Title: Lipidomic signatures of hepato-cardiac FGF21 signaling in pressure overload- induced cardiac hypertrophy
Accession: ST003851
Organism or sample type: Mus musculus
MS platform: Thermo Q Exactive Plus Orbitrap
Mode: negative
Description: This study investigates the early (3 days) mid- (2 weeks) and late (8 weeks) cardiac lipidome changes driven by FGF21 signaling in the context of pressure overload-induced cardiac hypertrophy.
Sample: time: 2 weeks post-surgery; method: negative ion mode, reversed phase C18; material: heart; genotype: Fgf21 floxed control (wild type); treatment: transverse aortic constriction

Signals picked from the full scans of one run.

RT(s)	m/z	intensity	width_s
384	531.2375	1.6e5	8
384	902.5928	1.4e5	7
384	561.0368	1.3e5	15
384	861.5430	1.1e5	6
384	176.9968	1.0e5	7
384	463.0228	9.6e4	19
384	607.0223	8.8e4	25
384	199.0014	7.9e4	34
384	299.0143	7.9e4	13
384	507.0281	7.5e4	56
384	255.0260	7.5e4	41
385	867.5508	2.9e5	14
385	187.9771	2.7e5	12
385	687.5455	2.0e5	7
385	565.0490	1.1e5	9
385	154.9912	1.0e5	41
385	245.0041	9.5e4	16
385	284.9969	9.3e4	60
385	269.0054	9.1e4	9
385	315.0279	8.3e4	20
385	173.0443	7.9e4	5
387	904.5122	3.4e5	10
387	156.8935	1.5e5	12
387	479.0338	1.2e5	26
387	281.0056	8.8e4	10
387	164.9956	8.8e4	12
388	841.5365	2.6e5	9
388	160.8913	1.7e5	10
388	200.9970	1.3e5	7
388	198.9408	1.2e5	3
389	966.5413	1.5e5	10
389	202.9387	1.4e5	11
389	201.9398	1.3e5	20
389	158.8917	1.0e5	16
389	569.0241	9.8e4	4
389	998.4911	3.1e5	21
389	162.8921	2.2e5	18
389	834.5673	2.2e5	10
389	173.9249	2.1e5	6
389	851.3738	1.9e5	10
389	204.9394	1.6e5	25
389	161.8926	1.0e5	8
389	223.0191	9.1e4	7
390	713.4963	2.1e5	13
390	849.7437	1.8e5	9
390	905.5154	1.6e5	11
390	842.5299	1.4e5	6
390	190.8872	1.3e5	4
390	212.5175	7.8e4	4
390	886.4396	2.2e5	5
390	159.8925	1.3e5	19
390	164.8942	1.0e5	21
392	233.0038	1.6e5	148
392	812.5248	1.1e5	9
393	918.4447	2.7e5	9
393	732.4977	2.0e5	10
393	838.4345	1.3e5	4
393	447.0275	1.1e5	28
393	301.0118	1.1e5	22
393	885.5501	6.3e4	5
394	246.9998	1.4e5	21
394	469.0296	1.2e5	30
394	533.0422	9.0e4	8
394	206.9877	8.7e4	34
394	868.5554	8.3e4	5
394	266.9898	6.7e4	22
394	822.5312	6.6e4	9
394	800.5449	1.1e5	7
394	156.8935	8.7e4	14
395	912.5601	1.9e5	9
395	918.5476	1.7e5	19
395	152.9955	1.5e5	34
395	716.5033	1.2e5	8
395	186.9977	1.2e5	25
395	627.0459	9.6e4	3
395	367.0040	9.4e4	8
395	336.9931	9.3e4	7
395	547.0216	8.6e4	25
395	725.0444	7.7e4	3
395	595.0399	6.7e4	17
395	491.0339	6.5e4	14
395	229.0088	1.1e5	19
395	561.0370	1.0e5	23
395	465.0180	1.0e5	26
395	353.0246	9.9e4	7
395	267.0063	8.9e4	25
395	801.5270	7.6e4	10
395	231.0869	6.5e4	4
395	571.0406	6.3e4	9
396	262.9950	1.1e5	27
396	212.9971	9.3e4	6
396	511.0398	9.2e4	23
396	234.9995	9.1e4	25
396	565.0487	8.4e4	20
396	553.0499	7.3e4	8
396	467.0339	7.3e4	19
397	798.5294	1.9e5	10
397	823.5692	1.1e5	5
397	419.0328	1.1e5	20
397	551.0334	1.0e5	21
397	919.5512	9.1e4	7
397	559.0215	8.1e4	3
397	421.0124	8.1e4	22
397	643.0406	7.9e4	24
397	271.0210	7.3e4	15
397	617.0252	7.1e4	19
397	433.0483	7.1e4	6
397	435.0079	6.9e4	9
397	575.0527	6.8e4	19
397	599.0344	6.8e4	20
397	195.0064	6.6e4	25
397	399.0267	6.4e4	17
397	341.0042	1.4e5	31
397	273.0168	1.3e5	23
397	197.0021	1.0e5	26
397	211.0009	7.9e4	7
397	335.0140	7.8e4	19
397	735.0485	7.0e4	18
397	499.0206	6.9e4	26
397	207.0041	6.8e4	25
398	433.0119	1.3e5	26
398	405.0173	1.3e5	25
398	356.9996	1.1e5	12
398	601.0309	8.4e4	25
398	395.0153	8.2e4	22
398	703.0410	7.1e4	8
398	639.0288	6.7e4	24
398	665.0437	6.6e4	6
398	213.0142	6.6e4	5
398	236.9952	6.4e4	22
399	355.0201	1.4e5	20
399	720.4981	1.1e5	15
399	443.0156	7.8e4	12
399	816.5703	7.6e4	8
399	477.0182	7.2e4	20
399	381.0197	6.6e4	8
399	822.5669	2.4e5	8
399	778.5389	9.0e4	8
399	365.0248	8.9e4	29
399	461.0435	6.3e4	9
400	265.0106	1.1e5	24
400	164.9956	9.4e4	20
400	525.0190	7.7e4	15
400	182.9864	7.1e4	8
400	216.9922	6.8e4	24
401	519.0269	8.7e4	26
401	401.0059	8.2e4	19
401	248.9990	7.6e4	22
401	431.0329	7.5e4	19
401	817.5442	7.3e4	5
401	517.0312	6.9e4	17
401	189.0071	6.7e4	21
401	214.9929	1.1e5	28
401	333.0184	9.5e4	26
401	162.9975	8.0e4	21
401	647.0526	7.6e4	17
401	401.0423	7.3e4	14
401	379.0208	6.5e4	5
401	589.0315	6.5e4	21
401	607.0592	6.4e4	7
401	621.0378	6.4e4	24
402	187.9771	1.5e5	16
402	760.5591	1.4e5	5
402	944.5639	1.1e5	9
402	230.9879	1.1e5	10
402	293.1762	9.7e4	24
402	223.0192	7.4e4	19
402	481.0300	7.1e4	17
402	154.9912	7.0e4	21
402	449.0237	7.0e4	19
402	389.0059	6.9e4	22
402	317.0232	6.7e4	8
402	489.0377	6.6e4	13
403	1024.5079	1.7e5	10
403	990.5543	1.4e5	12
403	593.0436	9.9e4	11
403	569.0241	6.9e4	23
403	320.9981	6.8e4	13
403	363.0094	6.5e4	13
404	1026.5078	1.7e5	11
404	817.5577	9.9e4	8
404	501.0363	8.9e4	21
404	192.9883	8.8e4	21
404	295.0012	8.0e4	22
404	385.0116	7.0e4	22
404	249.0154	6.6e4	19
404	331.0028	6.3e4	23
404	750.5090	2.2e5	11
404	340.8599	1.8e5	11
404	209.0034	1.3e5	14
404	339.0085	9.5e4	26
404	423.0081	9.3e4	20
404	245.0040	8.9e4	13
404	176.9969	8.6e4	19
404	303.0075	7.6e4	11
405	259.0009	1.5e5	20
405	226.9943	1.3e5	25
405	670.4826	1.1e5	8
405	866.5479	1.0e5	9
405	222.9993	1.0e5	22
